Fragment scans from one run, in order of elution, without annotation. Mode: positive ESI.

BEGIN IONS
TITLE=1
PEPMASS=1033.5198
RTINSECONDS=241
1033.518 999
628.328 426
902.419 170
803.352 161
741.411 158
629.325 120
903.423 102
497.230 95
630.338 77
398.157 64
1031.503 57
406.192 57
804.356 46
805.361 46
452.229 43
661.379 43
102.081 38
618.272 38
1017.523 37
293.114 36
611.298 36
789.332 35
675.285 33
272.160 32
407.197 32
499.269 30
849.459 29
724.426 29
END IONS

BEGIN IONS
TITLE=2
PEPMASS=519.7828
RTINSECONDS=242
215.140 999
235.118 966
132.105 472
120.083 320
398.184 271
279.167 268
293.111 262
519.776 257
459.235 241
477.252 229
233.160 221
216.140 216
86.099 206
243.139 182
287.131 180
301.137 163
245.185 158
399.270 144
399.192 142
400.262 130
166.089 129
355.154 129
207.120 124
155.084 121
129.105 119
136.081 116
483.270 116
480.207 114
END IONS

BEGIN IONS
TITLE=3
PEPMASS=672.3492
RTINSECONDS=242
263.138 999
672.356 354
656.394 327
415.249 275
120.085 264
323.173 250
669.499 237
231.169 235
604.806 205
86.099 183
585.312 180
324.170 173
159.092 169
229.155 163
264.144 157
652.276 154
525.298 145
328.197 143
663.351 140
465.223 133
185.093 132
201.123 131
562.315 130
147.047 125
635.685 123
669.714 123
605.314 121
669.891 121
END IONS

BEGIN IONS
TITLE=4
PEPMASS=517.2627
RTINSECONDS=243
215.140 999
132.105 601
385.244 570
233.149 499
171.114 445
284.200 425
143.120 385
235.119 357
398.181 337
279.168 275
245.185 257
328.218 254
243.132 252
498.333 252
459.236 250
187.145 228
166.091 215
293.114 204
355.284 188
511.241 188
197.128 183
270.110 178
231.164 169
285.205 163
294.113 162
370.177 151
263.140 150
182.083 148
END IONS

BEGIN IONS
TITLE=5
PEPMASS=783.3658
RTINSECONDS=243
415.234 999
369.141 711
183.153 609
466.193 474
211.145 265
579.275 212
416.239 159
551.273 147
370.141 132
467.190 112
258.106 108
101.075 107
318.179 93
241.081 90
184.152 82
120.085 75
552.284 74
535.259 72
403.164 71
534.254 71
323.181 70
209.094 64
259.115 62
339.212 59
205.099 59
385.236 59
173.123 58
212.105 58
END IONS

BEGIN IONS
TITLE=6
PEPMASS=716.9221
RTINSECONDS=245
263.139 999
716.920 229
342.199 142
264.144 119
585.308 93
120.080 81
594.841 81
588.226 76
517.274 75
427.282 72
323.171 69
652.392 67
651.366 62
455.281 61
166.088 56
245.179 56
637.374 56
651.855 55
212.142 54
182.082 54
595.280 53
704.328 53
386.163 51
714.854 50
531.303 50
344.142 50
258.152 49
715.380 49
END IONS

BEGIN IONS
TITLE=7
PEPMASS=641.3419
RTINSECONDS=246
263.138 999
229.159 546
264.142 395
120.084 273
585.309 257
638.391 231
639.387 182
599.314 169
245.185 162
203.145 157
283.144 150
397.209 150
586.304 148
434.266 146
378.132 145
415.193 140
200.136 137
185.127 132
233.163 132
537.812 130
527.298 128
616.269 126
412.263 121
519.764 119
585.472 117
342.201 115
395.284 114
358.219 112
END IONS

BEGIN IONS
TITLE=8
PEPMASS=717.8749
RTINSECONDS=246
263.140 999
264.142 151
585.306 141
342.201 97
474.243 74
155.083 62
637.375 61
455.280 51
285.154 48
586.303 46
587.304 46
569.264 45
318.142 42
186.083 42
699.343 41
415.191 40
166.088 40
678.282 40
219.158 39
635.846 39
358.152 39
433.249 39
586.818 37
610.787 37
713.096 36
330.159 36
259.201 36
373.185 36
END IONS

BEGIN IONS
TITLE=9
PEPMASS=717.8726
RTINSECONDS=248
263.138 999
585.309 133
586.302 111
474.251 99
264.143 93
229.124 83
323.178 64
229.149 59
666.311 54
295.174 52
200.142 51
556.302 49
199.179 48
86.098 48
318.146 45
586.803 43
290.149 41
570.281 41
692.873 41
636.784 40
662.624 40
573.307 40
542.265 40
711.914 37
569.280 36
579.318 36
701.390 36
231.166 36
END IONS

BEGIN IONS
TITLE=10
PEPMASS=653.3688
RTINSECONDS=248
349.148 999
377.143 853
230.077 535
120.084 475
437.267 429
229.156 404
263.138 335
592.858 288
436.768 281
651.840 280
277.154 269
86.102 256
371.238 255
462.233 246
557.337 235
378.146 227
233.122 226
129.103 209
376.141 208
650.688 197
491.247 192
651.323 192
557.290 189
159.094 178
649.349 176
650.349 176
572.053 175
171.113 170
END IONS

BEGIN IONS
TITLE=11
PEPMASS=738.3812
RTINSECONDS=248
463.255 999
229.159 509
279.170 289
464.257 259
399.218 235
342.197 211
314.148 210
276.127 207
413.273 197
102.056 185
417.261 175
345.217 167
400.233 166
328.185 157
301.188 156
578.790 150
267.137 144
201.119 143
190.051 139
186.101 137
230.144 137
325.143 137
418.266 128
415.256 127
243.149 124
259.104 123
333.155 123
468.285 123
END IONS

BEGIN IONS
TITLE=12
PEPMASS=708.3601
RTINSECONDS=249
415.256 999
562.319 685
430.156 374
563.327 302
231.169 270
280.167 195
640.810 193
416.257 179
708.361 166
425.246 128
185.092 125
298.181 124
649.829 120
584.283 108
549.760 103
255.145 101
402.161 98
706.377 95
584.771 91
120.080 90
314.147 84
641.322 83
501.228 83
359.117 82
212.144 78
593.775 77
86.102 76
412.148 75
END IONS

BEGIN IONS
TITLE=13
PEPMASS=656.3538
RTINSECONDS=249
230.077 999
377.145 653
349.152 499
159.095 339
654.322 324
120.080 296
262.119 285
656.353 285
378.144 284
263.139 253
653.370 248
364.153 246
421.171 246
235.104 245
279.130 239
592.854 234
86.106 225
593.352 220
187.144 219
653.349 216
557.341 205
145.059 201
233.094 201
436.763 195
605.289 195
173.059 190
277.155 190
472.300 190
END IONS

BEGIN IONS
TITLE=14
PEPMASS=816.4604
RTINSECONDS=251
816.461 999
614.330 400
315.164 318
428.244 311
501.245 268
272.176 244
727.409 220
596.322 193
483.233 169
586.333 167
517.300 161
699.420 157
597.319 155
300.170 140
615.333 132
709.403 125
473.243 124
297.154 121
728.404 110
159.094 102
587.347 102
357.188 97
415.209 96
228.131 94
269.157 92
399.231 90
499.289 89
541.326 86
END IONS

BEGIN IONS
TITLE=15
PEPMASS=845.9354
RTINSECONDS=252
845.932 999
843.623 784
843.379 568
843.875 383
844.128 313
415.255 306
843.118 306
844.388 227
786.893 110
562.327 100
842.947 96
519.225 95
229.157 90
730.367 86
721.348 84
705.274 73
416.250 69
563.348 69
298.171 69
778.883 65
330.200 65
841.472 65
215.139 63
231.172 62
638.319 60
778.381 60
507.271 57
120.083 56
END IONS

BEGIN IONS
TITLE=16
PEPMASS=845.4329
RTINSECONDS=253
843.874 999
843.631 727
843.131 560
843.374 557
845.437 452
415.253 156
562.315 147
215.137 140
778.384 124
839.419 107
838.379 107
843.217 100
416.260 93
842.428 91
705.301 89
842.986 89
695.853 83
730.348 83
803.723 81
750.327 80
684.434 79
787.885 79
313.186 69
778.444 68
407.194 68
787.388 67
697.729 66
842.932 66
END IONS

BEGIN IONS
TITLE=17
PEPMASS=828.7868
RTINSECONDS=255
825.475 999
826.476 754
658.366 578
215.138 374
584.827 364
828.789 317
658.854 314
659.352 257
585.326 249
486.260 241
635.338 191
681.359 191
614.348 169
680.360 130
800.425 130
585.820 129
615.353 125
452.263 121
216.141 120
487.258 116
665.359 114
323.212 113
578.126 108
607.831 107
823.475 106
825.537 103
608.846 101
232.085 101
END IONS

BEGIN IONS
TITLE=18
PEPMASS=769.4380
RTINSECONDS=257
767.398 999
86.099 197
299.178 186
660.322 175
734.458 136
266.146 131
317.181 131
627.397 130
564.976 130
448.743 123
707.570 122
765.354 122
600.249 118
187.115 117
580.860 117
714.392 117
578.235 115
740.661 115
115.051 113
758.406 110
375.213 109
465.921 109
745.106 108
376.690 107
724.841 106
389.213 105
706.340 105
459.167 105
END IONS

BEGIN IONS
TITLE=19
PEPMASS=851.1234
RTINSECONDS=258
851.125 999
215.140 513
808.005 474
187.145 312
413.239 282
330.169 275
849.459 236
216.147 211
802.828 201
684.376 166
702.319 151
843.394 144
188.147 141
818.413 140
520.760 139
808.089 137
809.007 133
471.274 131
118.088 130
430.132 130
844.374 127
700.349 124
847.887 124
674.257 122
630.285 121
827.356 117
345.131 116
737.294 112
END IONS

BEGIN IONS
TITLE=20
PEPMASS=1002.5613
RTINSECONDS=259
1002.558 999
782.417 589
913.514 335
486.269 251
800.436 244
687.346 221
783.426 210
373.186 181
669.339 149
543.288 139
630.384 132
600.310 130
914.534 118
428.246 117
487.270 113
816.459 108
801.440 106
688.346 99
517.292 98
651.323 90
764.408 90
631.382 84
895.490 79
915.502 78
596.328 76
614.346 70
896.512 69
369.217 65
END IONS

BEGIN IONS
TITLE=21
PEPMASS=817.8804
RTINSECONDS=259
817.877 999
187.144 396
811.126 212
86.100 207
120.080 203
231.100 185
215.138 141
813.117 124
813.622 123
557.303 107
143.131 105
789.877 105
747.989 100
114.099 98
415.249 97
188.144 95
185.096 94
386.170 94
793.369 93
571.322 91
816.372 91
795.521 90
806.615 89
810.642 89
641.599 84
809.363 84
707.985 83
620.280 82
END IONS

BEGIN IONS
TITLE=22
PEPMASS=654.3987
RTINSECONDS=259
342.200 999
229.117 752
441.271 421
434.268 281
201.123 236
86.100 218
571.376 167
343.210 157
245.187 141
314.203 137
238.117 110
213.164 108
185.168 107
246.155 99
509.328 95
514.257 95
165.069 94
404.724 93
344.217 92
230.121 90
506.248 88
621.656 88
485.205 87
308.223 86
215.133 84
243.086 84
473.256 84
652.388 83
END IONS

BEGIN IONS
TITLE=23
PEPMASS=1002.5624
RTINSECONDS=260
1002.561 999
783.418 246
782.415 243
913.523 229
630.379 194
373.187 182
641.349 168
943.984 133
414.242 123
801.443 122
429.250 113
566.783 113
687.368 109
873.819 107
614.309 106
896.538 106
771.241 105
187.116 104
914.539 104
414.199 102
541.321 99
651.323 99
872.420 96
987.429 96
347.189 95
483.575 95
772.583 95
914.470 95
END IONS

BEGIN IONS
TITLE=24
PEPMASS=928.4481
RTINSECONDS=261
928.444 999
632.339 895
926.013 478
800.431 368
925.495 352
633.340 311
926.533 308
644.848 281
779.395 270
924.501 266
571.295 261
891.975 257
472.259 253
783.420 247
557.303 246
279.137 243
782.410 243
926.895 235
438.236 223
733.363 213
746.981 207
430.239 203
903.195 189
834.932 188
543.275 186
700.693 186
745.431 183
486.271 182
END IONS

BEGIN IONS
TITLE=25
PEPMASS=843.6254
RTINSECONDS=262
843.613 999
415.255 241
477.241 220
528.741 220
839.616 217
446.258 212
695.741 212
416.250 208
641.543 207
713.383 205
826.467 185
203.144 184
562.314 184
250.127 179
326.211 177
834.798 177
449.750 175
751.479 175
840.456 172
258.178 171
840.843 171
169.099 169
839.441 169
810.630 167
389.194 166
276.134 164
520.178 162
839.918 162
END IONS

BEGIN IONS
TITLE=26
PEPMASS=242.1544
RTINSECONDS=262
152.063 999
165.072 907
167.088 779
166.077 464
153.067 133
168.092 111
141.071 85
169.066 76
150.039 42
115.060 42
171.069 42
111.086 41
235.929 38
139.060 37
154.076 32
170.073 32
169.096 30
164.061 29
151.058 28
143.101 28
128.062 26
163.054 25
165.039 24
168.057 24
136.929 21
END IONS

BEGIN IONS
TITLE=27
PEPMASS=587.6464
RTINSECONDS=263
329.146 999
397.202 981
214.122 851
587.643 619
581.975 468
517.311 460
263.138 410
169.098 383
197.089 374
342.207 349
229.113 286
102.056 260
480.260 257
249.124 245
414.230 240
559.283 238
493.286 229
186.123 211
442.263 207
201.122 205
330.149 201
229.161 200
231.165 198
104.080 190
552.305 187
147.108 184
518.315 183
555.003 183
END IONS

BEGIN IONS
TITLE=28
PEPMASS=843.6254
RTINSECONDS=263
843.628 999
713.411 287
832.909 234
840.057 222
608.345 219
756.248 212
136.076 211
281.148 209
760.899 209
841.464 201
664.342 198
695.397 196
669.386 193
709.766 193
794.167 191
813.894 191
315.174 189
282.155 185
286.152 185
402.233 181
709.082 180
809.817 178
572.918 176
712.347 176
840.138 176
362.079 173
147.046 170
514.278 170
END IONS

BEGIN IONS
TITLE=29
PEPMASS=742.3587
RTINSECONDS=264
742.360 999
215.140 541
229.118 339
722.949 279
477.223 276
364.147 241
431.217 220
736.562 206
736.681 197
704.677 191
474.240 189
577.304 188
701.863 187
736.938 185
478.245 170
667.599 168
279.170 166
484.269 163
102.059 162
523.272 160
606.013 159
653.324 156
120.084 151
376.204 147
458.233 147
716.359 147
314.797 146
573.315 146
END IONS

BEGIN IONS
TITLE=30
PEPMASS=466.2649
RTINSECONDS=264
159.093 999
373.188 348
132.104 328
272.176 324
187.107 235
300.172 187
374.188 175
297.153 139
86.099 125
160.096 109
273.175 101
315.159 99
132.087 88
312.172 80
170.062 61
160.124 52
202.082 51
414.212 48
287.172 47
455.237 46
255.151 45
199.111 45
188.111 44
415.209 44
128.105 42
227.158 42
302.131 41
438.223 39
END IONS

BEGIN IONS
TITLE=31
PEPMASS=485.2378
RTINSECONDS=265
485.240 999
428.696 721
349.145 184
429.196 180
420.196 155
372.154 145
405.692 128
334.159 100
357.164 98
215.106 93
441.717 84
131.087 80
419.702 79
88.043 76
397.200 73
381.685 66
455.226 65
447.205 64
396.734 63
349.657 62
455.183 62
363.140 61
429.741 59
244.116 57
388.098 56
478.258 53
170.068 52
187.206 52
END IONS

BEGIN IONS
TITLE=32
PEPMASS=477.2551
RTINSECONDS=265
159.114 999
159.093 510
272.177 330
187.109 306
373.184 279
132.106 248
86.101 245
315.167 213
340.656 210
397.717 148
283.147 146
468.248 145
132.085 141
384.201 141
287.176 135
469.227 129
322.752 126
383.687 120
458.275 119
245.189 118
355.183 118
202.081 115
136.072 113
160.103 113
339.201 113
297.153 110
359.124 109
319.150 107
END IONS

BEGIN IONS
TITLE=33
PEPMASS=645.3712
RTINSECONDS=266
645.370 999
229.154 336
186.085 127
230.155 90
531.302 75
159.094 73
298.134 56
188.103 52
598.323 44
342.241 43
284.005 42
231.159 41
173.131 39
228.180 39
452.759 38
460.772 38
642.358 38
289.194 38
485.250 37
408.766 36
543.280 36
636.010 33
619.677 32
461.386 32
453.712 32
415.195 31
217.084 30
402.187 30
END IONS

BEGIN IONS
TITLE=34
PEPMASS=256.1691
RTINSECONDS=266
165.070 999
167.087 940
152.064 645
166.076 492
153.065 118
168.087 77
139.053 42
166.104 27
168.056 27
169.084 25
178.082 25
202.972 24
114.095 23
133.102 22
196.049 22
152.118 21
END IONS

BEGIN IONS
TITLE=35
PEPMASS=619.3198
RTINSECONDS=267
302.147 999
120.084 456
540.011 246
299.146 231
245.128 215
159.094 196
207.109 194
215.135 168
304.154 168
303.154 151
129.101 138
474.749 136
599.944 135
337.102 134
235.107 133
589.640 131
299.174 128
187.098 127
340.181 127
118.088 119
119.050 117
525.735 116
474.215 113
588.607 113
264.168 112
432.209 112
498.777 112
247.073 110
END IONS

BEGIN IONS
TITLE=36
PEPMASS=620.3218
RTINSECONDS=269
207.113 999
235.108 889
302.152 426
564.319 407
334.175 406
236.111 361
503.269 346
620.318 314
611.793 210
229.153 205
201.126 203
617.985 203
215.136 191
618.307 171
277.825 166
120.066 163
478.005 157
456.529 154
566.318 150
444.720 149
579.251 146
598.631 145
366.142 144
533.828 137
184.156 136
351.141 136
160.116 134
341.168 130
END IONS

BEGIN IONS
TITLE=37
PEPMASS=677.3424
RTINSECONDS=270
349.150 999
677.334 560
564.317 366
120.084 327
321.150 252
174.089 243
675.295 231
202.078 226
577.304 199
448.215 187
671.495 164
675.498 152
86.100 140
417.242 130
342.200 129
668.331 125
675.084 123
631.317 117
331.134 117
546.305 114
548.945 110
286.146 105
674.883 102
560.508 101
554.770 99
669.498 99
418.246 98
652.893 98
END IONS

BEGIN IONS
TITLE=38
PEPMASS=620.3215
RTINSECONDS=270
207.114 999
235.110 634
120.081 237
578.319 204
155.078 182
417.239 168
359.128 162
302.170 138
612.854 138
276.081 137
334.176 127
503.274 125
597.803 125
208.129 122
558.009 122
237.126 118
245.132 113
388.239 112
340.867 107
445.121 106
611.320 105
585.327 103
563.242 102
268.201 101
302.108 101
369.119 101
564.306 101
223.073 100
END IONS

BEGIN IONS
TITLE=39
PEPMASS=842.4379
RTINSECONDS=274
842.440 999
759.902 207
760.899 167
389.215 145
276.128 143
840.809 135
600.333 133
839.950 132
136.076 127
839.845 122
832.605 121
831.499 118
703.361 117
646.834 111
703.872 111
704.866 110
352.206 109
839.786 107
700.727 104
832.823 97
680.338 96
279.170 95
838.428 94
284.147 92
755.933 91
649.323 87
761.150 87
793.862 86
END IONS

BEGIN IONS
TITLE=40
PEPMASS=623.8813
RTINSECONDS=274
622.027 999
187.146 252
215.137 82
216.146 75
86.104 50
619.625 47
247.107 44
559.209 42
157.142 41
326.241 40
526.880 40
582.559 39
272.156 38
570.693 36
431.209 36
607.294 36
501.720 35
510.086 35
579.081 35
257.134 35
530.026 35
274.171 34
263.142 34
621.319 34
309.181 33
316.911 33
559.958 33
230.124 32
END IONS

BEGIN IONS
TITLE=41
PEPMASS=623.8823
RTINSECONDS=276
622.031 999
187.146 165
215.141 124
247.110 115
539.289 71
619.381 69
623.877 68
622.332 62
129.102 60
621.874 59
278.148 57
466.531 56
229.155 53
578.582 51
217.082 50
380.164 50
501.136 46
621.618 46
146.135 46
622.285 46
587.277 45
621.829 44
607.298 41
339.187 40
581.297 38
357.166 38
492.242 38
243.110 38
END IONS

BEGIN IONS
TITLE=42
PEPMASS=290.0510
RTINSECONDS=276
238.055 999
203.087 156
202.079 141
158.977 94
240.051 88
239.053 83
169.108 58
221.089 48
99.058 47
166.077 46
181.102 45
160.975 45
116.062 42
185.107 42
221.116 41
147.097 38
121.099 33
193.124 32
269.069 31
200.066 31
274.021 30
171.109 29
95.060 28
146.073 28
172.956 26
END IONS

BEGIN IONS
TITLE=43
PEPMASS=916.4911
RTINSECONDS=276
916.487 999
871.975 549
842.729 525
861.661 508
721.425 423
445.339 382
811.388 361
793.189 358
785.229 338
872.455 334
312.116 327
729.393 327
738.967 320
229.118 314
263.139 310
616.185 307
200.102 303
244.141 300
776.919 297
904.123 297
736.578 286
851.925 286
914.958 280
515.204 276
785.928 276
670.841 273
766.339 266
752.820 262
END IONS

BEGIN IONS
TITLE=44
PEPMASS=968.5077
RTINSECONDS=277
215.139 999
968.517 598
922.002 166
286.167 127
951.259 122
920.991 114
132.108 106
887.818 106
784.743 104
952.839 99
878.225 98
962.825 97
455.220 97
632.349 97
966.479 96
901.281 91
267.127 90
741.919 88
963.506 88
952.659 86
952.502 84
808.938 80
965.783 79
355.210 78
615.329 78
326.132 75
522.266 74
891.566 74
END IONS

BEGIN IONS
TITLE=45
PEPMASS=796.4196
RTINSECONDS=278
796.421 999
346.125 764
459.210 358
664.372 344
657.338 332
714.383 266
435.268 214
777.464 199
572.308 177
658.342 170
713.900 168
700.403 145
189.087 142
794.410 131
407.740 131
217.083 129
787.409 129
244.130 121
279.170 117
665.376 113
229.155 107
545.291 107
699.867 107
714.897 107
441.196 104
630.834 93
657.836 93
538.344 92
END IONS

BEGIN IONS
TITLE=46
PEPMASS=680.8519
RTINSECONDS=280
504.276 999
226.118 485
339.200 294
403.143 192
488.243 192
166.087 188
629.314 187
86.101 179
201.085 179
517.227 173
505.274 153
516.231 152
294.175 136
429.236 130
631.753 120
173.093 115
279.167 114
489.233 104
622.026 103
468.749 96
587.697 96
332.127 95
487.250 93
617.376 93
191.109 91
385.126 91
484.065 89
609.972 88
END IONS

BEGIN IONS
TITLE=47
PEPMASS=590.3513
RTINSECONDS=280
342.197 999
442.265 444
229.117 399
212.102 326
343.205 313
325.195 219
201.122 199
509.268 142
200.134 135
433.716 133
587.269 128
573.685 125
86.101 122
185.164 120
344.218 120
432.190 119
279.128 116
549.604 115
441.268 110
544.642 108
110.075 106
202.129 104
229.153 104
341.074 104
361.150 100
379.233 97
188.073 96
280.163 96
END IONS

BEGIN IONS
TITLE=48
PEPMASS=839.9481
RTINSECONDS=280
349.152 999
797.388 715
539.280 616
797.890 462
838.419 370
276.116 357
347.154 357
703.868 325
742.274 297
350.164 291
229.171 287
540.281 257
713.332 257
432.685 248
788.411 248
527.286 240
768.960 240
785.428 231
174.141 229
699.881 222
704.360 222
605.749 220
809.409 216
758.858 212
837.661 212
230.111 210
708.700 208
725.387 208
END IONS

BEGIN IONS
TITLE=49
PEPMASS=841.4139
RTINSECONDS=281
841.412 999
448.219 286
349.152 250
347.153 162
258.110 159
832.414 141
219.100 140
838.907 135
215.138 133
276.113 132
113.072 114
284.165 114
837.955 114
132.100 112
672.394 110
761.428 110
651.714 109
457.299 108
486.218 106
838.577 106
797.398 105
186.089 103
412.225 103
545.225 103
838.617 103
203.067 101
833.892 99
563.275 98
END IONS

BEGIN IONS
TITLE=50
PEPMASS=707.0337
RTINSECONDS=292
229.157 999
230.159 203
166.084 155
136.080 149
302.154 142
246.083 109
345.183 108
466.804 106
300.194 104
450.775 99
663.996 99
340.285 92
187.091 87
279.171 87
655.712 87
502.091 85
564.897 84
679.852 83
660.709 82
614.286 82
621.578 78
475.854 77
227.174 76
284.192 76
192.040 74
311.140 74
390.174 74
426.144 73
END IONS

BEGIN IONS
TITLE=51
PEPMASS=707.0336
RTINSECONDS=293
229.155 999
230.157 211
246.093 209
218.101 119
345.158 102
373.192 86
300.194 75
301.194 59
120.081 58
317.170 58
433.233 54
212.099 52
504.231 52
704.925 50
443.262 49
264.135 47
675.003 47
661.643 46
240.171 45
530.789 45
628.692 45
705.409 44
219.082 43
345.338 43
630.634 43
575.000 42
346.185 42
670.853 41
END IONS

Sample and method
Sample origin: Homo sapiens
Mass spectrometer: maXis
Study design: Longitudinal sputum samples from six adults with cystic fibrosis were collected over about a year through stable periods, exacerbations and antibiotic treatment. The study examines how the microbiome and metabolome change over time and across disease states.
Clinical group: cystic fibrosis
Method: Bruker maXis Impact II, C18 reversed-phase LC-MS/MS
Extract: ethyl acetate and methanol
Material: sputum
Project: Longitudinal CF Sputum Samples
Tags: Cystic Fibrosis
